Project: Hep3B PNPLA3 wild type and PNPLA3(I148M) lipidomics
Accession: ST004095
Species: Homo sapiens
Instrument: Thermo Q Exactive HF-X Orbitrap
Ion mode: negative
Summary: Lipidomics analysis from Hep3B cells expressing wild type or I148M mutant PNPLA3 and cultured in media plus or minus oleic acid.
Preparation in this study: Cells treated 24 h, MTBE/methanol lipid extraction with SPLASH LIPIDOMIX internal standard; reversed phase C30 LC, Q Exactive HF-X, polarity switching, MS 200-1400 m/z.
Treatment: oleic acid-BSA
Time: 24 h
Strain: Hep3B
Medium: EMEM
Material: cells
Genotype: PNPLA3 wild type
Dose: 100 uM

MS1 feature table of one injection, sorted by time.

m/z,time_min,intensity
1003.797,20.28,5.3e4
977.782,20.29,1.4e5
239.092,20.29,7.6e4
225.897,20.31,4.3e4
387.102,20.32,5.0e4
227.967,20.32,4.1e4
248.888,20.34,2.4e5
248.993,20.34,7.4e4
426.403,20.34,5.4e4
260.916,20.34,4.2e4
1485.060,20.34,4.1e4
229.937,20.34,3.9e4
299.259,20.34,3.9e4
204.940,20.35,9.3e4
248.932,20.35,7.3e4
636.638,20.35,6.8e4
330.993,20.35,6.2e4
241.996,20.35,4.7e4
224.999,20.35,4.0e4
1432.025,20.37,1.4e5
1459.044,20.37,1.2e5
248.984,20.37,8.5e4
272.019,20.37,6.4e4
930.850,20.37,4.7e4
645.150,20.37,4.4e4
956.866,20.38,6.6e4
640.595,20.38,6.1e4
308.916,20.38,6.0e4
285.207,20.38,4.0e4
587.472,20.38,3.8e4
583.530,20.40,2.1e5
274.977,20.40,1.6e5
402.985,20.40,1.5e5
528.470,20.40,1.4e5
430.069,20.40,8.7e4
953.782,20.40,8.6e4
538.959,20.40,8.6e4
541.483,20.40,8.5e4
485.420,20.40,8.1e4
436.949,20.40,7.4e4
455.411,20.40,6.4e4
582.880,20.40,6.1e4
265.951,20.40,5.7e4
266.932,20.40,5.3e4
1407.012,20.40,5.0e4
1484.054,20.40,4.9e4
394.892,20.40,4.8e4
715.613,20.40,4.3e4
462.880,20.40,4.0e4
265.938,20.40,4.0e4
532.942,20.40,3.8e4
504.937,20.41,2.6e5
446.906,20.41,2.1e5
306.919,20.41,1.9e5
611.562,20.41,1.7e5
400.909,20.41,1.4e5
656.885,20.41,1.1e5
735.581,20.41,9.5e4
468.896,20.41,9.4e4
296.893,20.41,6.7e4
333.938,20.41,6.6e4
650.654,20.41,6.6e4
357.011,20.41,5.9e4
695.655,20.41,5.4e4
352.988,20.41,4.5e4
401.925,20.41,4.1e4
239.129,20.41,3.9e4
514.893,20.43,1.1e5
513.451,20.43,8.2e4
407.169,20.43,7.4e4
359.071,20.43,7.0e4
234.929,20.43,6.9e4
430.929,20.43,5.9e4
727.599,20.43,5.4e4
240.928,20.43,4.9e4
464.955,20.43,4.9e4
581.138,20.43,4.5e4
506.982,20.43,4.4e4
793.629,20.43,4.2e4
297.243,20.43,3.7e4
286.027,20.44,2.3e5
332.922,20.44,1.4e5
663.666,20.44,9.4e4
248.948,20.46,2.1e5
915.766,20.46,6.4e4
460.118,20.46,3.7e4
248.975,20.47,2.2e5
348.954,20.47,1.4e5
248.980,20.47,1.3e5
250.108,20.47,1.3e5
247.820,20.47,1.1e5
248.936,20.47,1.0e5
303.914,20.47,6.6e4
373.049,20.47,4.5e4
380.960,20.47,4.1e4
334.997,20.49,1.9e5
204.970,20.49,1.7e5
639.593,20.49,1.0e5
202.928,20.50,2.2e5
267.010,20.50,1.9e5
